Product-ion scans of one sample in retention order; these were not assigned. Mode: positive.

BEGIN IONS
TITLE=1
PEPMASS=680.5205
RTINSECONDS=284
59.063 357
60.066 43
184.072 110
335.180 52
453.123 54
509.185 254
565.244 206
621.310 999
678.198 44
680.522 167
END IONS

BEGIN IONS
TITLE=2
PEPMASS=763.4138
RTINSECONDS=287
143.118 284
143.154 999
184.073 164
311.259 261
312.262 210
337.274 216
338.278 226
340.292 106
703.299 313
746.507 389
END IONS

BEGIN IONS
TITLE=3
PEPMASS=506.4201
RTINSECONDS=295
88.072 26
88.113 834
377.182 164
423.244 19
488.383 41
489.322 93
489.339 52
506.426 999
END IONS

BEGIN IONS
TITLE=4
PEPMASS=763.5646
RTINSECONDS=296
143.153 96
184.073 63
309.242 798
310.246 631
339.290 920
340.293 999
574.488 111
710.481 72
728.489 196
746.501 780
END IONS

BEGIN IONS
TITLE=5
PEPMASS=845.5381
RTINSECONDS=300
184.067 134
363.290 999
385.271 565
413.258 149
413.278 200
455.314 446
662.500 208
811.634 274
827.570 199
827.620 122
END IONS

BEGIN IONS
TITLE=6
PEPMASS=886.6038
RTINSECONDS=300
385.274 941
387.290 999
697.517 31
851.518 171
869.533 407
END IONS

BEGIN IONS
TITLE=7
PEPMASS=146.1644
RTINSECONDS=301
58.068 76
70.070 19
72.083 684
75.095 31
84.082 138
104.993 31
112.113 309
129.139 211
146.165 999
END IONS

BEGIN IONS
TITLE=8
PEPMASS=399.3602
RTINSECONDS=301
129.058 116
173.130 61
175.018 118
273.260 69
299.151 64
338.964 103
354.375 725
381.340 281
381.357 163
399.357 999
END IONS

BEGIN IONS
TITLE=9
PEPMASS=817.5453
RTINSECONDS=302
163.112 51
219.173 213
364.188 56
470.226 73
526.291 100
632.334 130
688.395 435
744.455 249
800.519 100
817.550 999
END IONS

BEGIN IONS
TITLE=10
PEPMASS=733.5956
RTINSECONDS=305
184.072 263
675.542 999
733.588 226
END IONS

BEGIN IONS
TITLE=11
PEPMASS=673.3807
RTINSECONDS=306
184.073 999
521.381 306
END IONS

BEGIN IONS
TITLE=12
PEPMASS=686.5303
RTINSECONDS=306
149.022 273
184.073 378
205.083 97
279.162 296
391.285 799
514.462 260
545.458 103
638.453 539
675.544 999
684.342 60
END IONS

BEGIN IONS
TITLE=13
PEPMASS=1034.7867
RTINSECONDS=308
339.292 40
385.271 64
414.251 22
638.464 310
644.287 110
697.516 999
END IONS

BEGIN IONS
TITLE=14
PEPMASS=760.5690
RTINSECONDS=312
184.072 220
601.529 20
619.477 30
700.491 56
702.507 858
742.530 26
760.568 999
END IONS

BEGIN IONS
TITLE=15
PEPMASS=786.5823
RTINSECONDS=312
184.072 201
728.522 845
768.538 17
786.573 999
END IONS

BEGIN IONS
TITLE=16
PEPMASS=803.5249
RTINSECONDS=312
184.073 77
185.076 15
325.270 16
339.287 258
385.269 88
413.264 128
716.531 12
785.508 66
785.570 24
803.536 999
END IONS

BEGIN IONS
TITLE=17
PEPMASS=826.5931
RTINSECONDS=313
184.072 63
325.273 52
327.288 96
339.288 49
385.270 68
549.486 77
643.519 57
808.585 187
809.535 109
826.587 999
END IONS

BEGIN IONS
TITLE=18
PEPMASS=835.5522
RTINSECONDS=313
184.074 42
219.174 63
308.127 45
364.185 139
526.285 43
575.507 35
582.355 54
776.586 30
777.576 515
835.557 999
END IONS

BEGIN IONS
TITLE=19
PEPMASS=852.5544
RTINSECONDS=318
184.074 75
575.501 999
834.591 27
835.530 162
852.550 829
END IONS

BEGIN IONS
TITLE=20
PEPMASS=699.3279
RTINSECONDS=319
146.981 31
184.075 23
494.489 42
516.473 412
640.467 999
697.305 32
END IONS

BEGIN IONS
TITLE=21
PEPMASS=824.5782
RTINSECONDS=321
184.073 61
641.459 41
641.496 103
726.489 21
726.514 22
765.467 105
766.537 56
806.546 39
806.578 51
824.572 999
END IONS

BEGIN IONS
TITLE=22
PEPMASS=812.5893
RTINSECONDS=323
184.072 133
623.490 77
623.512 36
627.525 143
754.538 999
794.572 29
795.507 32
END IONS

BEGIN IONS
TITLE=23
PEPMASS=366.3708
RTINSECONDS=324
88.080 31
88.113 999
223.106 24
279.096 26
317.298 35
349.308 48
349.339 44
349.356 36
366.375 544
END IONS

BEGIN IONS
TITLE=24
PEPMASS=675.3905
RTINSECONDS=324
86.096 21
184.074 999
534.458 34
END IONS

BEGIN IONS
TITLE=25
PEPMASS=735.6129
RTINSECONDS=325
184.072 335
339.288 80
340.290 65
549.486 65
550.489 406
576.493 24
594.498 25
677.558 999
717.555 26
END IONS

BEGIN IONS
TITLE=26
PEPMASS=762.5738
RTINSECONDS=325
184.073 151
577.508 23
704.522 999
762.572 259
END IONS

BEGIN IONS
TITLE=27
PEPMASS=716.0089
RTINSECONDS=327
184.073 491
476.302 46
488.484 53
544.430 37
668.426 78
704.505 83
704.530 231
705.534 171
714.221 35
716.014 999
END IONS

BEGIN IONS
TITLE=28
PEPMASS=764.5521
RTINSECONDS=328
184.073 65
575.502 999
623.510 26
705.525 58
706.525 412
747.521 101
764.554 538
END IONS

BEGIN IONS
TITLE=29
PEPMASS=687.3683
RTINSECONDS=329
184.076 56
391.285 31
392.279 21
545.456 115
546.460 999
END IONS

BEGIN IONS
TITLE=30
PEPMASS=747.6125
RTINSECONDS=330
184.073 294
339.292 21
575.501 173
689.555 999
730.524 25
END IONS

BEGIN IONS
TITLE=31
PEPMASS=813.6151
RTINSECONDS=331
184.073 135
626.522 65
627.525 55
628.527 195
730.532 88
754.536 86
755.537 999
END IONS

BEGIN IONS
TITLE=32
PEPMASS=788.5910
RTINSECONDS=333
184.074 141
730.536 999
788.590 244
END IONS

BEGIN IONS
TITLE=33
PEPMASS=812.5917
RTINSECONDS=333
184.072 142
339.289 27
340.294 43
341.296 22
625.517 99
626.516 211
627.524 742
754.537 999
END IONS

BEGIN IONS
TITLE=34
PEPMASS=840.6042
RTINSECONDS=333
339.290 999
387.290 734
651.534 45
787.530 26
805.536 123
823.547 365
END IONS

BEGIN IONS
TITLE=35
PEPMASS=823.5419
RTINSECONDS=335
339.286 500
341.302 29
363.285 37
387.287 197
637.512 41
638.519 456
764.485 22
805.514 17
805.549 54
823.541 999
END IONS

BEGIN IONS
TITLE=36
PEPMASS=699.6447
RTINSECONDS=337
262.252 110
263.256 102
294.282 24
501.482 56
518.490 48
519.496 201
537.507 24
640.466 17
681.549 510
699.649 999
END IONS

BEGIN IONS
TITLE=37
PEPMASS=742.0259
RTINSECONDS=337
184.072 956
547.470 53
569.447 160
570.455 82
693.448 128
694.435 69
694.468 57
730.538 999
731.548 858
742.021 302
END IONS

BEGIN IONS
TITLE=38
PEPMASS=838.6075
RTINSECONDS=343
184.073 115
653.542 28
780.553 999
838.600 272
END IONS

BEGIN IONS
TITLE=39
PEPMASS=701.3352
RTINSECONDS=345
124.995 28
184.075 999
559.472 119
560.468 352
560.496 49
560.519 40
END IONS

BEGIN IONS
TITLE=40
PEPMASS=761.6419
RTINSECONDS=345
184.073 273
576.505 39
703.573 999
END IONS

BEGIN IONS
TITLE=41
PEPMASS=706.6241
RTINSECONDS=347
124.999 26
184.073 999
185.076 406
186.077 320
187.080 45
688.573 50
704.326 20
END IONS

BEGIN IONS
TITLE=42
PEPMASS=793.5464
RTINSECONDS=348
184.072 97
339.290 496
340.293 424
604.539 28
706.546 12
740.533 50
758.530 40
758.552 59
776.551 274
793.557 999
END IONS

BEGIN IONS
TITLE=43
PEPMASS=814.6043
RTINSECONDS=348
184.074 108
629.541 27
673.513 34
756.551 999
814.606 310
END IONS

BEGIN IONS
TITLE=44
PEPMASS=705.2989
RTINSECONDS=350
125.000 38
184.073 999
185.076 411
186.077 173
687.570 63
703.333 31
END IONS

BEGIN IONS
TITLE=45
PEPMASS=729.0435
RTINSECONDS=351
146.982 234
184.072 714
523.473 286
545.449 661
546.466 252
669.456 999
670.463 249
704.568 154
725.559 214
729.053 192
END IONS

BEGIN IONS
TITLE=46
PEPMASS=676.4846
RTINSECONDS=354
184.072 280
268.265 71
269.271 48
299.259 31
322.311 56
323.312 37
535.471 999
674.374 30
END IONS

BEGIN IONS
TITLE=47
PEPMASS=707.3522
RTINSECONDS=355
86.098 23
125.000 59
184.073 999
185.076 401
705.281 81
END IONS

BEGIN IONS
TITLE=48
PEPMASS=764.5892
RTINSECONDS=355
184.073 159
579.525 25
623.500 109
706.536 999
764.582 242
END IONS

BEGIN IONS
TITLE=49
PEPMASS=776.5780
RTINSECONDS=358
184.073 171
577.514 6
591.537 30
635.505 83
718.539 136
776.576 999
END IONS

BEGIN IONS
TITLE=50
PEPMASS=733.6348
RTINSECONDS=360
86.098 44
125.000 107
166.062 22
184.073 999
184.856 24
184.963 62
185.075 417
497.344 30
550.491 30
731.217 154
END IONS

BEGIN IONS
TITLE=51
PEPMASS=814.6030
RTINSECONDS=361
184.073 110
341.305 38
342.307 45
343.312 25
627.535 105
628.536 197
629.540 999
673.517 35
756.551 980
END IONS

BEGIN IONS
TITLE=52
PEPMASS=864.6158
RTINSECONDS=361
184.074 115
733.553 60
806.566 999
864.620 229
END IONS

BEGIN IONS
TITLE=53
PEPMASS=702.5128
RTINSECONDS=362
184.074 90
294.279 29
295.282 18
322.317 30
323.314 37
561.485 688
700.438 28
702.519 999
END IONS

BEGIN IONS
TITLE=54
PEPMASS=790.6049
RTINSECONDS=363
184.074 141
369.352 25
649.508 24
732.553 999
790.606 188
END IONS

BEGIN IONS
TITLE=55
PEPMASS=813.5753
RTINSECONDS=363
341.304 49
342.308 45
627.536 117
628.538 999
END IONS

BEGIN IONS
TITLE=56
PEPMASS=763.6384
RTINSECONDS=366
184.074 189
185.077 35
186.078 50
339.289 22
577.522 97
578.522 999
622.489 121
623.502 449
705.589 577
END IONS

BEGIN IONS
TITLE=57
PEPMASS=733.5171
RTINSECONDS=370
86.098 32
125.000 76
184.073 999
185.076 436
497.343 27
731.214 107
END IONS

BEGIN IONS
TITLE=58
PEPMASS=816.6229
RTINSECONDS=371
184.073 146
631.558 71
733.558 26
758.570 999
782.579 41
783.575 33
816.613 248
END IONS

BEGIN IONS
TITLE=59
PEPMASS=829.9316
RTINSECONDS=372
184.073 999
185.076 74
629.551 213
630.563 97
746.575 745
771.513 86
771.582 250
808.590 110
811.558 66
811.614 213
END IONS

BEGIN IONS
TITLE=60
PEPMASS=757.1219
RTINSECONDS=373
184.073 999
185.077 105
695.456 46
732.558 125
733.530 48
733.560 100
734.565 27
754.530 115
754.570 33
755.541 150
END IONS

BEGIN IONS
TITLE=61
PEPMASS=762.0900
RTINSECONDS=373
125.000 41
184.073 999
185.076 415
186.078 301
187.081 50
577.516 58
620.535 24
747.578 25
759.149 28
760.577 36
END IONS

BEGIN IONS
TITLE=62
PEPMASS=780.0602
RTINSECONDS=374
146.982 94
184.071 318
575.505 241
591.534 238
597.484 947
638.513 62
721.481 999
758.567 549
759.577 549
760.581 283
END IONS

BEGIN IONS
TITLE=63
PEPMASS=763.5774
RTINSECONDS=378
184.072 71
185.077 32
186.077 36
578.524 104
622.488 42
623.500 87
746.554 24
746.586 22
758.567 61
763.579 999
END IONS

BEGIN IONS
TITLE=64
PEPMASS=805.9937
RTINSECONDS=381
184.073 335
623.506 100
649.522 277
650.527 177
746.573 210
747.495 138
747.571 999
748.564 103
784.578 65
785.580 86
END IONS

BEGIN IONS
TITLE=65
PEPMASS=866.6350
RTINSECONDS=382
184.072 105
681.575 24
808.583 999
866.634 248
END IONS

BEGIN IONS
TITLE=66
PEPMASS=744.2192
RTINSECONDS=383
184.073 619
185.075 68
313.274 223
315.278 81
547.468 67
575.502 297
600.506 122
601.508 415
602.512 703
603.521 999
END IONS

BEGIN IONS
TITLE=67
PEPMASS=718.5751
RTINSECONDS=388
184.073 299
575.503 107
576.504 142
577.510 999
END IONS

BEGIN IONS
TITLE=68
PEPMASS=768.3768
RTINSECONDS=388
339.288 74
340.293 94
341.296 52
579.534 61
625.518 177
626.522 352
627.524 999
END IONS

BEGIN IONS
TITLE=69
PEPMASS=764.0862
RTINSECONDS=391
164.009 37
184.070 174
185.073 49
496.340 44
579.538 453
601.525 103
623.506 999
625.506 62
721.477 124
734.564 352
END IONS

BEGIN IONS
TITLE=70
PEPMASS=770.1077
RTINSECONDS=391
184.072 103
339.290 43
340.291 63
341.305 41
457.187 36
625.514 29
626.523 297
627.529 298
628.528 999
629.531 290
END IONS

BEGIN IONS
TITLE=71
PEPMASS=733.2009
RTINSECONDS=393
124.998 27
184.074 999
185.077 173
186.077 42
END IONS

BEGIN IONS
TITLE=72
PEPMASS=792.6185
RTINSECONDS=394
184.074 151
365.305 28
607.558 62
651.535 999
734.567 194
END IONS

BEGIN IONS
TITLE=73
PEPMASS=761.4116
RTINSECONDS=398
86.098 50
125.000 111
184.073 999
184.857 61
184.962 56
185.075 348
496.340 31
497.344 39
578.522 33
759.158 192
END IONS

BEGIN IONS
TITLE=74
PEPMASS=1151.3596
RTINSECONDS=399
184.072 70
723.501 48
748.582 79
760.584 961
761.582 103
761.613 41
782.564 999
783.550 34
783.580 60
1151.360 277
END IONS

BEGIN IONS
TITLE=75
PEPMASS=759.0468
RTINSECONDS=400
125.001 47
184.073 999
185.075 60
617.538 49
756.552 23
END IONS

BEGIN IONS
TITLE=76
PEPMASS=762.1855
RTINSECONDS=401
86.098 25
125.000 58
184.073 999
185.076 310
186.077 71
759.159 22
760.151 27
END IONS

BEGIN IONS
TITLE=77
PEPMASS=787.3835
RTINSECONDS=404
86.098 43
125.000 98
184.072 999
184.856 27
184.961 55
185.075 308
505.347 29
522.355 39
523.357 48
785.091 163
END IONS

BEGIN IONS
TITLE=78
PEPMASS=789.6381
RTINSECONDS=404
124.999 34
184.073 999
185.076 507
186.077 369
187.080 52
787.082 85
END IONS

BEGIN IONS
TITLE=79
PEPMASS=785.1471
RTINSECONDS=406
124.999 24
184.073 999
185.078 77
760.554 26
761.603 28
782.562 29
783.078 25
783.571 30
END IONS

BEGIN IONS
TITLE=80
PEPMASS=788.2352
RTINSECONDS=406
86.097 26
125.000 68
184.073 999
185.076 357
186.077 108
785.087 25
786.088 46
END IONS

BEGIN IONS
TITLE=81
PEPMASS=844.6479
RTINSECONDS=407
184.073 104
786.602 999
844.652 198
END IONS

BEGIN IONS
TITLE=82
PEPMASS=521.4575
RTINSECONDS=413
237.239 28
253.268 23
264.267 211
265.272 238
282.280 47
283.282 35
491.501 13
503.497 37
503.521 15
521.456 999
END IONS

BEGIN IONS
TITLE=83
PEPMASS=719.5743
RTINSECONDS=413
184.073 62
577.515 100
578.522 999
END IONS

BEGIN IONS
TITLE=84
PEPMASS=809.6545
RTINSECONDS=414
184.073 247
626.516 24
749.524 5
750.504 30
791.651 11
809.648 999
END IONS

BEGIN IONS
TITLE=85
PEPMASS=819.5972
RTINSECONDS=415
677.551 59
678.553 999
761.591 109
END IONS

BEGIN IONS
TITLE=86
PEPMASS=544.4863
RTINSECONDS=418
257.211 38
271.228 357
285.244 149
299.260 185
313.276 443
327.296 20
509.457 999
527.465 120
END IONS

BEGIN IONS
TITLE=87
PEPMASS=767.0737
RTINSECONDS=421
330.269 48
339.286 99
341.313 59
603.542 65
604.531 51
625.519 846
626.526 999
627.534 955
723.496 45
724.487 92
END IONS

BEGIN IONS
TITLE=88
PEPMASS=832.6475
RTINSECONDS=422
184.072 155
604.535 28
691.565 216
774.598 999
END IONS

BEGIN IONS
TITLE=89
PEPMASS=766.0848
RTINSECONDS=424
164.005 26
184.073 392
185.077 168
186.076 107
339.290 95
580.536 23
603.532 21
624.502 26
625.518 999
723.482 51
END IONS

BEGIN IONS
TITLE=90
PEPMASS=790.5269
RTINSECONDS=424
184.073 758
185.076 207
186.078 108
605.549 999
627.541 50
649.515 557
732.557 74
732.587 34
747.490 154
END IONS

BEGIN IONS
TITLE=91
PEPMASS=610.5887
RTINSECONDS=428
59.063 70
311.260 160
312.258 372
313.266 198
337.276 142
338.279 240
339.284 224
575.493 999
593.503 233
610.581 511
END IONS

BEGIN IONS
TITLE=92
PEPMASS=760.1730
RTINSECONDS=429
125.000 28
184.073 999
185.077 44
618.551 102
619.555 102
END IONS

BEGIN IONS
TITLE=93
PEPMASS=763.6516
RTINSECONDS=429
86.098 29
125.000 78
184.073 999
185.075 421
525.371 31
761.169 116
END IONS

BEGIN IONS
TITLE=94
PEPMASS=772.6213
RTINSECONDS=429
184.072 124
629.544 114
630.551 153
631.556 999
END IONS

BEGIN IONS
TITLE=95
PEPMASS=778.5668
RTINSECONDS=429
184.071 16
385.273 74
386.277 134
387.278 92
389.311 14
392.292 45
393.294 66
394.297 29
637.545 101
778.564 999
END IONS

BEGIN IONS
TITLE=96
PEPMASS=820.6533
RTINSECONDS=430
184.073 33
393.335 72
679.564 999
762.597 206
END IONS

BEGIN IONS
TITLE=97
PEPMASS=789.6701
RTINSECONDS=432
86.097 42
125.000 98
184.072 999
184.856 40
184.960 59
185.074 376
524.370 35
525.373 56
606.552 34
787.098 240
END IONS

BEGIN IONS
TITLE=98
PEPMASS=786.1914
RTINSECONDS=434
184.073 999
185.076 51
END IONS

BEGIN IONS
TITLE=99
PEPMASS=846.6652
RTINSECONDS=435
184.073 102
705.577 110
788.615 999
846.664 230
END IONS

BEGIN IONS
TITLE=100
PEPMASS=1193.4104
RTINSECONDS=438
184.069 82
751.519 50
761.657 24
788.617 999
789.621 204
790.613 43
810.600 982
811.611 90
814.636 151
1193.399 847
END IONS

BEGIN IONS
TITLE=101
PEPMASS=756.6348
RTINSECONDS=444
236.236 200
264.269 94
558.560 125
560.580 35
576.568 525
594.586 71
605.551 35
615.534 79
738.623 999
756.628 546
END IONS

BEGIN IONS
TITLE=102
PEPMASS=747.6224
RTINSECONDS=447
184.073 34
605.550 103
606.553 999
END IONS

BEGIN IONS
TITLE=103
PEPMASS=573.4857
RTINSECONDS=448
285.243 83
299.258 74
300.260 80
313.273 87
314.274 102
327.287 80
328.291 120
538.486 595
556.508 64
573.487 999
END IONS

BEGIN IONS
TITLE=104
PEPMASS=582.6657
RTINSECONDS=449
59.062 40
239.232 32
285.243 43
309.243 203
311.258 172
313.272 999
339.288 107
519.478 33
547.469 599
565.479 69
END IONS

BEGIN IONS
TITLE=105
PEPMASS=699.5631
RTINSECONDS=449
59.063 105
109.100 10
601.527 12
617.483 85
617.515 142
682.502 26
682.567 51
699.554 999
END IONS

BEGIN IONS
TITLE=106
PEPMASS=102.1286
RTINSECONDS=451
57.073 23
58.067 20
60.047 736
60.084 233
102.129 999
END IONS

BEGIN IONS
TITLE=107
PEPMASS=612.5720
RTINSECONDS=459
311.259 51
312.261 115
313.267 129
314.277 82
315.282 52
339.287 136
340.293 206
341.295 157
577.509 999
595.518 50
END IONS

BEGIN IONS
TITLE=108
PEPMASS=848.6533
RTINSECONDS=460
184.073 145
421.367 17
707.597 311
789.611 14
790.627 660
813.688 22
848.646 999
END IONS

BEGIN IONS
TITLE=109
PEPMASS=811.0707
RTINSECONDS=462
184.072 334
626.583 95
627.584 696
630.611 138
648.620 116
670.583 121
750.587 105
751.578 999
752.531 72
752.573 123
END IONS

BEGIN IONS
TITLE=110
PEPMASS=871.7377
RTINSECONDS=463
184.073 165
813.685 999
871.738 169
END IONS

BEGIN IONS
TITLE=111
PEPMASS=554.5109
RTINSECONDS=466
95.091 61
265.269 77
273.257 149
282.280 56
291.266 239
335.294 999
397.328 253
536.530 59
537.481 519
554.518 908
END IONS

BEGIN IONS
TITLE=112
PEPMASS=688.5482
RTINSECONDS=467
149.022 291
339.291 116
340.292 193
341.294 158
365.303 95
366.311 112
393.372 178
653.539 92
653.563 92
671.535 999
END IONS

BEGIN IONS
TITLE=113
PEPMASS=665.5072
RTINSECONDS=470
495.265 139
496.266 455
497.274 558
552.333 264
553.332 737
608.392 193
609.396 999
630.540 300
648.544 134
648.572 179
END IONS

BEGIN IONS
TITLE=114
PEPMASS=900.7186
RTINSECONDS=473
184.073 88
601.519 29
842.664 999
900.713 275
END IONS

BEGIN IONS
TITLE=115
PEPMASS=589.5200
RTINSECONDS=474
265.250 9
313.276 39
314.275 115
315.281 125
316.286 57
552.507 24
553.517 22
554.510 342
572.526 32
589.520 999
END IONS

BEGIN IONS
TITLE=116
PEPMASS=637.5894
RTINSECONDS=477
289.254 122
290.256 125
313.274 612
314.278 686
341.306 198
342.309 233
363.287 119
364.294 152
602.522 999
620.534 338
END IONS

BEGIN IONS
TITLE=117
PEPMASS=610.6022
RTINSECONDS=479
311.259 339
313.273 145
337.269 53
339.289 539
341.305 157
575.501 999
577.528 45
593.506 27
593.525 45
610.610 73
END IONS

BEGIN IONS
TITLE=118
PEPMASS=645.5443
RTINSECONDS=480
271.242 14
289.252 43
339.289 151
341.306 10
363.290 17
553.496 22
627.533 121
645.538 999
END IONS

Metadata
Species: Homo sapiens
Time: 24 hours
Method: positive mode QTOF
Treatment: BSA-oleic acid
Medium: delipidated serum DMEM
Strain: HuH-7_Lok
Genotype: mock
Dose: 200 uM
Material: cells
Project: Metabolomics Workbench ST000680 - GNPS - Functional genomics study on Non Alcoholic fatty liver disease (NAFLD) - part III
